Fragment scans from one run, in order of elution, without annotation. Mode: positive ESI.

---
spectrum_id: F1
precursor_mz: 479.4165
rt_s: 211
peak_list:
  88.1131: 100
  89.1160: 23

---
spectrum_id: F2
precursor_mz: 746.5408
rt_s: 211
peak_list:
  177.0909: 14
  184.0703: 2
  356.2931: 3
  356.3516: 51
  413.2668: 15
  547.3136: 2
  684.7732: 2
  729.3410: 4
  746.5396: 100

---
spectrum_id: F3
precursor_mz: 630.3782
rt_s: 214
peak_list:
  100.1120: 11
  119.0844: 5
  133.0631: 2
  240.1416: 1
  243.0990: 2
  397.2012: 6
  411.1812: 1
  531.2718: 41
  570.2346: 2
  630.3772: 100

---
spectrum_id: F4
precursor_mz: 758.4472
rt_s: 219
peak_list:
  88.1123: 10
  184.0721: 18
  281.0360: 1
  341.0212: 1
  367.1804: 1
  368.1671: 1
  413.2652: 1
  509.3806: 1
  529.4862: 1
  547.5062: 1
  654.3707: 1
  676.2661: 2
  698.1569: 1
  698.2090: 1
  698.2457: 1
  698.2743: 1
  698.5410: 1
  758.4460: 100

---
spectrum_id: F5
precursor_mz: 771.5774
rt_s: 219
peak_list:
  381.2998: 4
  413.2659: 100
  771.5724: 24

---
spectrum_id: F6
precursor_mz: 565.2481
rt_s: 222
peak_list:
  166.9910: 6
  196.9937: 3
  215.0117: 30
  215.1309: 10
  260.9717: 61
  321.0359: 8
  411.0822: 71
  467.1212: 35
  467.1432: 100
  505.2466: 15
  509.1811: 44
  509.1945: 70
  547.3894: 20
  565.2551: 90

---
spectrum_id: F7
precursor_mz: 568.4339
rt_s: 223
peak_list:
  88.1125: 27
  184.0708: 1
  327.2902: 1
  481.3196: 1
  533.4567: 1
  550.3634: 1
  550.3906: 1
  568.4324: 100

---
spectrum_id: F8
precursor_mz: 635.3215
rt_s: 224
peak_list:
  163.1115: 2
  215.1445: 1
  219.1751: 4
  223.0526: 2
  241.1938: 1
  271.2059: 2
  279.1136: 3
  305.0319: 1
  335.1753: 2
  361.0944: 3
  411.0638: 1
  467.1369: 7
  519.1031: 1
  523.2002: 18
  575.3339: 1
  579.2629: 20
  594.1360: 1
  635.3242: 100

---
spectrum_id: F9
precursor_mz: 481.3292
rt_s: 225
peak_list:
  88.1131: 10
  89.1170: 5
  169.0257: 6
  327.2899: 100
  421.2733: 12
  463.3032: 4
  481.3287: 25

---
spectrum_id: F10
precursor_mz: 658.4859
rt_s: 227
peak_list:
  88.1075: 1
  100.1146: 1
  133.0642: 1
  133.0816: 1
  177.0906: 21
  405.3647: 1
  459.2496: 3
  459.2901: 1
  598.3011: 1
  623.4382: 3
  641.4225: 3
  658.4863: 100

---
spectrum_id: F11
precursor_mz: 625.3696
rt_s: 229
peak_list:
  235.1292: 2
  235.1736: 4
  327.1084: 2
  414.2776: 4
  431.3892: 7
  432.3905: 25
  449.3285: 3
  524.3783: 3
  554.4143: 4
  565.2614: 4
  572.3963: 7
  580.2715: 3
  580.2837: 2
  581.1242: 2
  590.4192: 2
  608.3938: 2
  608.4392: 6
  625.3665: 100

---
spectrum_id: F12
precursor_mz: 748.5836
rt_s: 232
peak_list:
  358.3084: 14
  413.2664: 100

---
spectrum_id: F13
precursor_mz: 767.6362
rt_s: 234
peak_list:
  117.0911: 4
  175.1323: 7
  233.1742: 6
  291.2162: 4
  483.3521: 100
  750.6075: 33
  767.6339: 67

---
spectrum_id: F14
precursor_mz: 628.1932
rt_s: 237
peak_list:
  207.0317: 7
  223.0622: 25
  238.1571: 4
  241.0731: 4
  266.9996: 20
  281.0504: 19
  297.0824: 8
  341.0179: 17
  355.0688: 86
  371.1003: 100
  429.0894: 16
  445.1188: 26
  593.1557: 9
  611.1677: 7
  611.3232: 6
  628.1923: 80

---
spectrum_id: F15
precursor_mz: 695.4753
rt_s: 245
peak_list:
  59.0644: 4
  219.1727: 82
  242.1133: 8
  269.0983: 4
  305.1979: 6
  408.2713: 5
  413.2631: 14
  414.2836: 4
  433.1245: 6
  460.2964: 4
  489.1742: 8
  579.5367: 4
  580.5374: 100
  591.2858: 3
  633.6924: 3
  677.3085: 5
  678.4506: 30
  695.4745: 74

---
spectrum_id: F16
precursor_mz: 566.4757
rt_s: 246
peak_list:
  88.1131: 37
  369.3525: 14
  461.3683: 1
  479.3755: 4
  548.3773: 1
  566.4782: 100

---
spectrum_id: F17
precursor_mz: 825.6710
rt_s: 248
peak_list:
  117.0913: 4
  175.1329: 7
  233.1749: 6
  291.2173: 5
  541.3942: 100
  808.6510: 36
  825.6765: 80

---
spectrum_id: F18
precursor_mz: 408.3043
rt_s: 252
peak_list:
  113.1323: 3
  149.0230: 100
  167.0338: 14
  261.1478: 4
  279.1592: 10
  391.2846: 57

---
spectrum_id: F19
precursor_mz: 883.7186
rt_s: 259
peak_list:
  117.0906: 3
  175.1325: 7
  233.1743: 6
  291.2167: 4
  349.2578: 3
  599.4350: 100
  866.6874: 35
  883.7173: 88

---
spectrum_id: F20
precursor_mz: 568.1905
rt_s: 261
peak_list:
  100.1096: 6
  147.0631: 8
  223.0620: 13
  237.0798: 41
  266.9999: 31
  281.0501: 58
  297.0839: 9
  341.0178: 10
  355.0698: 65
  371.1033: 90
  413.3268: 8
  415.0268: 12
  429.0924: 6
  431.3495: 9
  503.1023: 33
  519.1391: 80
  551.4074: 9
  568.1927: 100

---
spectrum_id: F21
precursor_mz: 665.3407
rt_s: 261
peak_list:
  119.0853: 13
  133.0628: 8
  235.1459: 4
  237.1635: 13
  279.1264: 4
  411.1609: 4
  411.1838: 6
  413.2495: 7
  437.3323: 2
  441.1942: 8
  531.2989: 8
  545.0507: 6
  605.1090: 4
  605.1552: 3
  605.2201: 3
  605.4059: 6
  648.4454: 8
  665.3461: 100

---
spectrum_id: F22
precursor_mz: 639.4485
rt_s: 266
peak_list:
  219.1733: 55
  510.1893: 8
  535.2864: 6
  566.2455: 9
  577.2508: 3
  598.4106: 11
  622.3113: 100
  622.4099: 4
  622.4344: 4
  639.4476: 57

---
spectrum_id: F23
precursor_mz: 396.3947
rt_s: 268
peak_list:
  59.0630: 100
  338.3416: 11
  396.3923: 81

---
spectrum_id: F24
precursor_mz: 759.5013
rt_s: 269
peak_list:
  177.1251: 15
  184.0705: 49
  185.0755: 12
  219.1726: 100
  360.3238: 3
  421.2274: 19
  421.3177: 10
  421.3349: 13
  422.2914: 15
  422.3336: 20
  422.3523: 4
  741.5294: 3
  742.4664: 24

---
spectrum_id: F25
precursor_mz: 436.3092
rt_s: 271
peak_list:
  113.1333: 3
  149.0231: 65
  167.0339: 10
  261.1498: 5
  279.1609: 12
  374.2747: 13
  376.2885: 100
  391.2843: 78
  418.3379: 4
  419.1663: 7
  419.3121: 3

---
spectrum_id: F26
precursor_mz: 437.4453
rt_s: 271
peak_list:
  83.0877: 7
  88.1141: 6
  100.1133: 100
  149.0237: 14
  150.0268: 7
  376.2866: 4
  377.2908: 24
  392.2902: 20
  437.4485: 57

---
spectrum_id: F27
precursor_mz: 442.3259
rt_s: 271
peak_list:
  88.1164: 4
  102.1241: 4
  102.1336: 3
  104.9928: 23
  321.9766: 3
  355.1862: 3
  360.3247: 100
  425.3191: 6

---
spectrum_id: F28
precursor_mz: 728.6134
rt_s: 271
peak_list:
  113.1326: 4
  149.0230: 37
  167.0337: 13
  261.1492: 5
  279.1584: 12
  391.2839: 100

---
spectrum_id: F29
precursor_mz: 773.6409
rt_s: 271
peak_list:
  376.2885: 7
  391.2854: 5
  436.3085: 100
  436.4091: 4
  773.6431: 63

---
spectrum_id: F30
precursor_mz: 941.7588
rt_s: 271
peak_list:
  175.1338: 6
  233.1753: 6
  291.2176: 4
  657.4765: 100
  924.7307: 27
  941.7621: 100

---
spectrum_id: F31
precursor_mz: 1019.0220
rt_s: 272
peak_list:
  343.3504: 5
  344.3495: 100
  681.6816: 90
  1019.0304: 20

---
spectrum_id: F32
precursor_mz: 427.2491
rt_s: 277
peak_list:
  83.0868: 1
  88.1131: 6
  93.0698: 1
  162.9722: 1
  164.9875: 9
  179.0022: 17
  180.9831: 1
  195.0002: 2
  219.0250: 1
  247.0633: 11
  261.0791: 2
  261.0920: 1
  265.0720: 1
  329.1398: 2
  344.9815: 1
  345.1731: 2
  409.3764: 3
  427.2500: 100

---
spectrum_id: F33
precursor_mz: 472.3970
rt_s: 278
peak_list:
  101.0532: 1
  101.0628: 1
  102.1337: 1
  156.1372: 2
  216.1616: 9
  297.2755: 16
  361.1045: 1
  376.2873: 1
  412.3833: 3
  413.2669: 5
  414.2776: 7
  416.1495: 3
  417.1581: 13
  417.1735: 2
  454.3885: 2
  455.4362: 6
  472.4006: 100

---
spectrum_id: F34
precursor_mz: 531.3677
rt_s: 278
peak_list:
  59.0641: 15
  119.0833: 3
  229.1459: 2
  377.0891: 1
  475.2276: 6
  531.3705: 100

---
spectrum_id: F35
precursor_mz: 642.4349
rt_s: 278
peak_list:
  119.0865: 4
  385.2961: 7
  487.3362: 5
  505.3515: 10
  511.1866: 4
  512.1928: 8
  513.1970: 13
  568.2598: 4
  569.2579: 10
  624.3192: 5
  625.3212: 100
  625.4061: 14
  642.4329: 16

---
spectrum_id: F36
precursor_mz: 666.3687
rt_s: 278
peak_list:
  453.1205: 3
  509.1829: 12
  565.2446: 9
  621.3082: 100
  666.3659: 96

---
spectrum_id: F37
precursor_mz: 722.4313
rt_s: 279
peak_list:
  102.1289: 43
  509.1848: 2
  565.2474: 2
  621.3088: 32
  722.4259: 100

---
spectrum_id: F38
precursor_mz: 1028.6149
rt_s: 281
peak_list:
  509.1827: 5
  565.2459: 8
  621.3101: 100
  638.3357: 39
  1028.6100: 16

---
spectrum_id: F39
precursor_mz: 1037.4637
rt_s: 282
peak_list:
  279.1197: 4
  399.2549: 5
  400.2581: 5
  415.2765: 4
  417.1573: 22
  509.1897: 9
  565.2432: 17
  621.3094: 96
  622.3198: 6
  639.3299: 4
  643.2755: 4
  643.3010: 5
  645.3087: 5
  1037.4596: 100

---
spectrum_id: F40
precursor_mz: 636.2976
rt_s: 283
peak_list:
  184.0694: 6
  219.1741: 23
  335.1771: 9
  337.1568: 17
  430.3647: 10
  509.1769: 23
  565.1953: 17
  565.2450: 30
  619.2879: 13
  619.3085: 23
  621.2465: 4
  621.3023: 100
  636.3001: 90

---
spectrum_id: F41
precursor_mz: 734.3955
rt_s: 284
peak_list:
  114.0659: 8
  114.0913: 4
  184.0725: 2
  509.1876: 7
  565.2507: 6
  621.3123: 52
  646.2920: 2
  674.2228: 2
  734.3874: 100

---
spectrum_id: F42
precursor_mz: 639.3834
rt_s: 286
peak_list:
  223.0516: 5
  224.0551: 3
  271.2060: 4
  272.2090: 5
  279.1143: 6
  280.1176: 5
  335.1772: 7
  336.1806: 8
  453.1218: 7
  454.1256: 9
  509.1834: 15
  510.1867: 25
  565.2462: 8
  566.2488: 33
  621.3082: 5
  622.3102: 100

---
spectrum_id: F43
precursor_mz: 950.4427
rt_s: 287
peak_list:
  565.2565: 7
  621.3082: 100
  638.3331: 39
  643.2780: 4
  950.4407: 52

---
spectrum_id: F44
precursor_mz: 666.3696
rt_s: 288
peak_list:
  509.1850: 11
  565.2465: 9
  621.3100: 98
  666.3676: 100

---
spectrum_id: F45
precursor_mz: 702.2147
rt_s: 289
peak_list:
  184.0724: 10
  223.0626: 10
  266.9940: 6
  281.0537: 13
  297.0825: 6
  312.3272: 6
  341.0186: 17
  355.0709: 42
  371.1017: 34
  429.0879: 27
  445.1179: 29
  642.2793: 5
  643.2888: 29
  644.2934: 91
  667.1720: 8
  702.2137: 100

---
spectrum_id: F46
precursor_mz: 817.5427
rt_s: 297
peak_list:
  163.1105: 5
  179.1076: 5
  184.0690: 2
  219.1740: 22
  308.1290: 1
  364.1830: 1
  413.2678: 1
  470.2271: 5
  526.2958: 3
  576.2744: 7
  582.3575: 3
  632.3337: 12
  688.3948: 17
  744.4540: 5
  800.4906: 2
  800.5236: 4
  814.9362: 1
  817.5479: 100

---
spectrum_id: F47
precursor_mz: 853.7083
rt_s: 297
peak_list:
  117.0912: 4
  175.1323: 8
  233.1740: 6
  291.2158: 4
  541.3940: 100
  836.6791: 36
  853.7062: 86

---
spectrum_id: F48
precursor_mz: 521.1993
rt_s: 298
peak_list:
  59.0627: 6
  88.1155: 4
  147.0182: 10
  147.1170: 4
  165.0317: 4
  229.0036: 6
  361.0957: 11
  417.1591: 100
  521.1987: 90

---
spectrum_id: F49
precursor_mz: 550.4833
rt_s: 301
peak_list:
  59.0614: 2
  88.1131: 44
  100.1092: 3
  132.1393: 5
  317.1034: 9
  318.1010: 9
  318.1224: 5
  326.0583: 5
  329.2122: 4
  354.3756: 4
  378.1250: 12
  437.1707: 4
  438.1820: 21
  490.2501: 45
  490.2808: 2
  494.2525: 3
  497.4353: 9
  550.4794: 100

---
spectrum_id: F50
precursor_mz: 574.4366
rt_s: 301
peak_list:
  88.1128: 15
  184.1454: 2
  574.4307: 100

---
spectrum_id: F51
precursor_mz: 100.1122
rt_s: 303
peak_list:
  53.0423: 4
  55.0574: 100
  83.0872: 76
  100.1140: 85

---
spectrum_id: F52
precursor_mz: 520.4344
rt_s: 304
peak_list:
  88.1132: 86
  100.1090: 5
  102.1284: 34
  119.0806: 5
  129.0996: 5
  129.1040: 3
  184.0744: 37
  239.2285: 4
  251.0415: 4
  386.2948: 7
  413.2838: 9
  485.3836: 5
  502.3206: 10
  503.2352: 10
  503.3007: 21
  503.3279: 26
  503.3465: 4
  520.4351: 100

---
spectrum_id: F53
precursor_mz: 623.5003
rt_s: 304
peak_list:
  279.1128: 2
  382.0612: 2
  437.1219: 2
  437.1381: 3
  438.1284: 10
  454.1179: 2
  455.1261: 2
  493.1895: 9
  494.1953: 17
  511.1861: 3
  550.2568: 11
  567.2639: 3
  606.3127: 72
  623.4974: 100

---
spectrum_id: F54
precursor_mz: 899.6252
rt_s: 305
peak_list:
  100.1132: 2
  558.2872: 1
  795.4749: 1
  839.4634: 1
  863.8950: 1
  896.7484: 1
  899.6251: 100

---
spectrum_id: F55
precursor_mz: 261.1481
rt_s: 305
peak_list:
  88.1174: 20
  98.9767: 100
  99.9786: 14
  129.0532: 3
  140.0015: 20
  141.0082: 49
  159.0297: 20
  159.9946: 15
  160.0353: 22
  177.0782: 23
  200.9677: 12
  201.0339: 24
  201.0488: 4
  201.0628: 24
  201.0938: 4
  219.0798: 6

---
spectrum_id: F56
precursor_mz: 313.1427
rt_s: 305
peak_list:
  91.0546: 88
  149.0226: 100
  205.0842: 34
  239.0648: 7
  295.2131: 3
  296.1853: 6

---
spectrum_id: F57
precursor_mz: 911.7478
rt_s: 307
peak_list:
  117.0910: 4
  175.1323: 8
  233.1751: 7
  291.2176: 4
  349.2561: 3
  599.4349: 100
  894.7212: 33
  911.7489: 94

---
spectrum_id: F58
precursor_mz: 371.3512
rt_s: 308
peak_list:
  59.0627: 100
  69.0663: 5
  69.0757: 12
  88.1137: 18
  101.0618: 27
  111.0469: 3
  129.0552: 45
  284.1630: 25
  353.3159: 17
  353.3441: 28
  353.3550: 28
  354.3836: 44

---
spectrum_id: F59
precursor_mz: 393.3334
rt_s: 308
peak_list:
  57.0733: 4
  71.0875: 4
  113.1358: 3
  121.0284: 3
  149.0237: 94
  150.0263: 100
  151.0287: 62
  167.0335: 11
  168.0379: 14
  169.0393: 9
  280.1636: 11
  281.1625: 10
  310.1583: 3
  348.3223: 4
  393.3338: 97

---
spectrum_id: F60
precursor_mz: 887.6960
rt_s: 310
peak_list:
  88.1129: 22
  165.0883: 2
  175.0907: 4
  271.0119: 17
  603.4066: 73
  610.5150: 9
  625.5128: 14
  626.5395: 14
  627.4991: 3
  627.5214: 14
  786.5938: 8
  870.6373: 7
  870.6850: 7
  887.6880: 100

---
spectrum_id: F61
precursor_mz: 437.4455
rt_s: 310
peak_list:
  57.0731: 3
  59.0643: 3
  71.0891: 4
  88.1131: 41
  113.1333: 5
  149.0238: 70
  150.0261: 30
  167.0337: 16
  168.0331: 8
  261.1461: 5
  279.1549: 10
  280.1634: 14
  350.3405: 15
  391.2840: 13
  392.2943: 100
  419.3801: 3
  420.3163: 5
  437.4432: 26

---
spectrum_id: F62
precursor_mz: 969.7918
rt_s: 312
peak_list:
  175.1323: 6
  233.1736: 5
  291.2178: 4
  349.2593: 3
  657.4781: 89
  952.7653: 28
  969.7931: 100

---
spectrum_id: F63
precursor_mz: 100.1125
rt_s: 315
peak_list:
  55.0573: 100
  58.0681: 3
  83.0876: 74
  100.1140: 82

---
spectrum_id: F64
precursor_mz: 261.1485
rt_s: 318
peak_list:
  98.9756: 100
  99.9815: 25
  139.0026: 18
  140.0047: 38
  141.0001: 36
  141.0365: 9
  148.1175: 24
  158.9991: 19
  159.0308: 47
  159.0386: 13
  160.0023: 28
  160.0365: 43
  201.0287: 28

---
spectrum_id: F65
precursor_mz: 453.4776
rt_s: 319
peak_list:
  59.0616: 6
  60.0879: 5
  88.1133: 100
  102.1275: 51
  114.0653: 11
  158.0874: 4
  239.1393: 3
  333.1456: 12
  352.3636: 12
  393.1488: 4
  435.2080: 9
  435.3752: 18
  436.3512: 42

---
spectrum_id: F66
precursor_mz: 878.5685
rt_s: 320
peak_list:
  601.5157: 100
  861.5452: 14
  878.5692: 20

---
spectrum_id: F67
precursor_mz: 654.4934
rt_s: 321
peak_list:
  119.0855: 8
  461.4323: 100
  485.4318: 5
  503.4449: 4
  581.2413: 4
  601.4471: 14
  637.2988: 8
  637.4674: 7
  654.4929: 28

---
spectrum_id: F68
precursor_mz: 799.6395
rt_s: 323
peak_list:
  149.0229: 35
  150.0269: 7
  167.0344: 8
  184.0720: 24
  217.1560: 7
  219.1742: 27
  279.1623: 9
  280.1610: 8
  391.2851: 100
  392.2872: 92
  403.2256: 9
  409.3060: 9
  515.3561: 75
  680.4313: 4
  740.4742: 5
  782.5187: 10
  782.6069: 54
  799.6360: 69

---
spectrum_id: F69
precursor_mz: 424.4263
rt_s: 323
peak_list:
  59.0629: 100
  88.1136: 9
  89.0628: 14
  133.0851: 21
  149.0285: 4
  177.1096: 4
  195.1212: 5
  239.1479: 81
  337.2283: 8
  364.2096: 3
  364.2527: 11
  389.2595: 4
  407.3351: 39
  407.3907: 3
  424.4273: 99

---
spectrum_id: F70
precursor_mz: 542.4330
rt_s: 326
peak_list:
  60.0687: 1
  114.0672: 35
  165.0893: 2
  222.9918: 3
  225.0074: 14
  235.0234: 5
  253.0366: 5
  253.0452: 1
  465.2941: 3
  469.3720: 3
  477.2814: 3
  477.2946: 3
  483.2876: 3
  507.3241: 7
  507.3448: 24
  525.3486: 10
  525.3889: 4
  542.4285: 100

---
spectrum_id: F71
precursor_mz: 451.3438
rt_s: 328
peak_list:
  59.0629: 32
  85.1016: 11
  151.0754: 18
  165.0890: 28
  177.0903: 22
  191.1128: 13
  219.1422: 13
  243.1954: 12
  265.1770: 25
  275.2044: 11
  289.2154: 11
  293.2116: 17
  307.2209: 19
  352.3558: 100
  373.3107: 25
  391.3182: 50
  409.3252: 54
  409.3447: 15

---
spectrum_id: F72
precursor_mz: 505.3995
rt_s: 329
peak_list:
  59.0623: 61
  88.1132: 2
  114.0659: 2
  505.4005: 100

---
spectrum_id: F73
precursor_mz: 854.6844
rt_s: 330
peak_list:
  149.0234: 9
  167.0349: 4
  184.0727: 28
  279.1565: 3
  279.1633: 6
  391.2867: 50
  408.3127: 4
  429.3745: 10
  447.3445: 18
  577.5204: 100
  796.5585: 3
  810.4674: 4
  836.5995: 4
  837.5489: 23
  837.5833: 6
  851.8480: 6

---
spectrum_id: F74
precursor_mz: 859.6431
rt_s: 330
peak_list:
  413.2647: 100
  469.3274: 19
  469.3687: 10

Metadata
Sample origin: Rattus norvegicus
Study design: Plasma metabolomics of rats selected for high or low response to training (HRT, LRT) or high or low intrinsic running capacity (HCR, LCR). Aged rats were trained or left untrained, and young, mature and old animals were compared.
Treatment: untrained control
Time: 106 week of age
Sex: Female
Material: plasma
Method: RP LC-QTOF
Strain: low responder to training (LRT)
Study: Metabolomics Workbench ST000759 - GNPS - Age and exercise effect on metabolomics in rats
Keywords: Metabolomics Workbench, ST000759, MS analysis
